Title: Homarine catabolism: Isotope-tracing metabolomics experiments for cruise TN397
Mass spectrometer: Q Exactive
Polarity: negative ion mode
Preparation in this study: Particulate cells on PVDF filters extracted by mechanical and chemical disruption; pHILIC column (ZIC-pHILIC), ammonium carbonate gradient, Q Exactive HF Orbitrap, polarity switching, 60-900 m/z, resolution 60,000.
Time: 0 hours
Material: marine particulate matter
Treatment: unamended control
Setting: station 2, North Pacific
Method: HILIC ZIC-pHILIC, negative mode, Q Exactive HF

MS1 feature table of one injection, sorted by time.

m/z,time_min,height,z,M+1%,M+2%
172.0703,13.35,6.1e4,-,-,-
160.0702,13.35,6.1e4,-,-,-
170.0465,13.35,5.8e4,-,-,-
218.1045,13.35,5.6e4,-,-,-
176.0652,13.35,4.9e4,-,-,-
124.0142,13.35,4.7e4,-,-,-
160.9536,13.35,4.4e4,-,-,-
97.0396,13.37,5.3e5,-,-,-
98.0236,13.37,4.4e5,-,-,-
138.0663,13.37,4.0e5,-,-,-
165.0408,13.37,7.1e4,-,-,-
126.0186,13.37,6.8e4,-,-,-
99.0552,13.37,6.5e4,-,-,-
218.0680,13.37,5.0e4,-,-,-
84.0206,13.37,5.0e4,-,-,-
99.0188,13.38,4.7e5,-,-,-
115.0138,13.38,1.2e5,-,-,-
207.0883,13.38,6.9e4,-,-,-
241.0843,13.38,6.0e4,-,-,-
122.0236,13.38,5.4e4,-,-,-
156.0406,13.38,5.3e4,-,-,-
110.0368,13.38,4.9e4,-,-,-
61.0430,13.40,5.7e4,-,-,-
165.0774,13.41,1.4e5,-,-,-
107.0368,13.41,1.4e5,-,-,-
68.0242,13.41,6.6e4,-,-,-
187.0732,13.41,5.2e4,-,-,-
117.0910,13.41,4.6e4,-,-,-
103.0025,13.43,3.6e5,-,-,-
214.0808,13.43,9.0e4,-,-,-
112.0505,13.43,7.8e4,-,-,-
158.0544,13.43,5.0e4,-,-,-
115.0025,13.45,1.5e5,-,-,-
198.9556,13.46,5.2e4,-,-,-
76.9902,13.48,3.2e5,-,-,-
134.9597,13.49,1.4e5,-,-,-
152.9702,13.49,5.6e4,-,-,-
80.0106,13.49,5.1e4,-,-,-
255.0999,13.52,5.7e4,-,-,-
82.0480,13.52,4.9e4,-,-,-
149.0347,13.54,7.4e4,-,-,-
185.0462,13.54,6.4e4,-,-,-
91.0389,13.55,4.3e4,-,-,-
61.0011,13.57,3.9e5,-,-,-
121.0284,13.57,1.2e5,-,-,-
157.0113,13.57,5.2e4,-,-,-
192.9719,13.58,5.5e4,-,-,-
218.1045,13.58,5.5e4,-,-,-
107.0369,13.60,1.4e5,-,-,-
112.0392,13.60,1.3e5,-,-,-
149.0824,13.60,6.4e4,-,-,-
164.0571,13.60,6.2e4,-,-,-
132.0387,13.60,5.1e4,-,-,-
148.0701,13.60,5.0e4,-,-,-
218.0681,13.60,4.5e4,-,-,-
201.0889,13.61,5.4e4,-,-,-
131.0434,13.61,5.4e4,-,-,-
77.0134,13.61,4.6e4,-,-,-
113.0233,13.63,5.2e4,-,-,-
80.0004,13.64,4.4e4,-,-,-
89.9797,13.66,5.6e4,-,-,-
154.9465,13.66,5.4e4,-,-,-
124.0142,13.68,5.0e4,-,-,-
187.0981,13.68,4.9e4,-,-,-
126.0186,13.68,4.8e4,-,-,-
108.0273,13.68,4.4e4,-,-,-
122.0713,13.69,7.8e4,-,-,-
156.9423,13.69,6.2e4,-,-,-
126.0662,13.69,4.8e4,-,-,-
217.0840,13.71,5.2e4,-,-,-
110.0712,13.71,4.7e4,-,-,-
105.9823,13.71,4.5e4,-,-,-
185.0827,13.72,1.7e5,-,-,-
117.0196,13.72,1.6e5,-,-,-
99.0076,13.72,6.3e4,-,-,-
203.0569,13.72,6.2e4,-,-,-
114.0549,13.72,4.7e4,-,-,-
137.0347,13.74,3.0e5,-,-,-
152.0457,13.74,2.5e5,-,-,-
94.0399,13.74,1.4e5,-,-,-
85.0031,13.74,1.1e5,-,-,-
126.0298,13.74,9.2e4,-,-,-
141.0296,13.74,8.9e4,-,-,-
219.0883,13.74,6.7e4,-,-,-
152.0820,13.74,6.4e4,-,-,-
91.0119,13.74,5.6e4,-,-,-
242.1046,13.74,5.5e4,-,-,-
158.0544,13.74,5.4e4,-,-,-
237.0891,13.74,4.9e4,-,-,-
240.0888,13.74,4.8e4,-,-,-
61.0368,13.75,9.7e4,-,-,-
214.0796,13.75,5.5e4,-,-,-
123.0382,13.75,4.4e4,-,-,-
137.0540,13.77,9.9e4,-,-,-
232.0837,13.77,6.2e4,-,-,-
181.0725,13.77,5.2e4,-,-,-
122.0429,13.77,5.1e4,-,-,-
156.0406,13.77,4.4e4,-,-,-
61.0173,13.78,4.4e5,-,-,-
241.0120,13.78,8.9e4,-,-,-
134.0543,13.78,4.8e4,-,-,-
151.0698,13.81,6.6e4,-,-,-
82.0480,13.81,5.5e4,-,-,-
119.0434,13.81,4.9e4,-,-,-
226.9150,13.83,4.4e4,-,-,-
228.0696,13.85,6.7e4,-,-,-
91.0389,13.85,4.6e4,-,-,-
89.0133,13.88,3.5e5,-,-,-
213.0892,13.88,1.5e5,-,-,-
117.0196,13.88,1.4e5,-,-,-
109.0032,13.88,8.8e4,-,-,-
61.0042,13.88,8.7e4,-,-,-
187.0732,13.88,7.9e4,-,-,-
68.0242,13.88,7.7e4,-,-,-
242.1047,13.88,7.4e4,-,-,-
207.0882,13.88,7.2e4,-,-,-
172.0702,13.88,6.7e4,-,-,-
69.0163,13.88,6.7e4,-,-,-
149.0347,13.88,6.7e4,-,-,-
157.0113,13.88,6.0e4,-,-,-
203.0570,13.88,5.9e4,-,-,-
93.0002,13.88,4.6e4,-,-,-
119.0604,13.89,1.9e5,-,-,-
241.0843,13.89,7.3e4,-,-,-
61.0430,13.89,6.1e4,-,-,-
220.0835,13.89,4.4e4,-,-,-
132.9833,13.91,5.2e5,-,-,-
75.9934,13.91,3.1e5,-,-,-
100.9845,13.91,1.6e5,-,-,-
121.0285,13.91,1.2e5,-,-,-
114.0549,13.91,5.8e4,-,-,-
218.1045,13.91,5.3e4,-,-,-
122.0237,13.91,4.9e4,-,-,-
149.9618,13.91,4.4e4,-,-,-
179.0557,13.92,3.0e5,-,-,-
289.0333,13.92,1.5e5,-,-,-
172.9761,13.94,9.5e4,-,-,-
85.0395,13.94,9.3e4,-,-,-
217.0726,13.94,5.5e4,-,-,-
168.0771,13.94,5.4e4,-,-,-
163.0506,13.94,4.7e4,-,-,-
116.0342,13.97,1.0e5,-,-,-
162.0301,13.97,6.9e4,-,-,-
214.0804,13.97,6.5e4,-,-,-
139.0615,13.97,6.3e4,-,-,-
96.9837,13.97,5.3e4,-,-,-
61.2216,13.97,5.2e4,-,-,-
227.1046,13.97,4.7e4,-,-,-
125.0346,13.98,3.7e5,-,-,-
161.0825,13.98,1.7e5,-,-,-
174.0666,13.98,1.7e5,-,-,-
107.0368,13.98,1.3e5,-,-,-
228.0888,13.98,1.2e5,-,-,-
164.0570,13.98,7.5e4,-,-,-
160.0702,13.98,7.3e4,-,-,-
135.0383,13.98,7.1e4,-,-,-
91.0209,14.00,2.6e5,-,-,-
127.0138,14.00,7.3e4,-,-,-
129.0547,14.00,7.0e4,-,-,-
124.0585,14.00,6.0e4,-,-,-
255.1000,14.00,5.4e4,-,-,-
211.9122,14.00,4.7e4,-,-,-
119.0433,14.00,4.7e4,-,-,-
112.0141,14.03,8.4e4,-,-,-
93.0196,14.03,4.6e4,-,-,-
98.0236,14.04,4.2e5,-,-,-
117.0197,14.04,1.8e5,-,-,-
96.0443,14.04,7.6e4,-,-,-
158.0545,14.04,6.1e4,-,-,-
88.0393,14.04,4.7e4,-,-,-
93.0447,14.06,1.3e5,-,-,-
188.0936,14.06,9.2e4,-,-,-
122.0543,14.06,5.3e4,-,-,-
215.0683,14.06,5.2e4,-,-,-
200.9859,14.08,9.6e4,-,-,-
218.1045,14.08,5.2e4,-,-,-
95.0603,14.09,1.2e5,-,-,-
117.0195,14.09,1.2e5,-,-,-
124.0141,14.09,5.1e4,-,-,-
61.0361,14.11,1.2e5,-,-,-
153.0296,14.11,8.9e4,-,-,-
149.0347,14.11,8.6e4,-,-,-
153.0660,14.11,5.8e4,-,-,-
134.0543,14.11,5.4e4,-,-,-
134.9809,14.12,1.7e5,-,-,-
140.9646,14.12,1.3e5,-,-,-
76.9901,14.14,3.5e5,-,-,-
96.9836,14.14,4.9e4,-,-,-
168.9805,14.15,9.5e4,-,-,-
170.0465,14.17,9.2e4,-,-,-
139.0615,14.17,7.1e4,-,-,-
201.0889,14.17,5.3e4,-,-,-
137.0710,14.17,4.9e4,-,-,-
72.9919,14.20,1.8e5,-,-,-
214.0810,14.20,8.0e4,-,-,-
112.0029,14.20,5.9e4,-,-,-
162.0665,14.21,5.2e5,-,-,-
146.0351,14.21,3.0e5,-,-,-
178.0615,14.21,1.7e5,-,-,-
158.0715,14.21,1.2e5,-,-,-
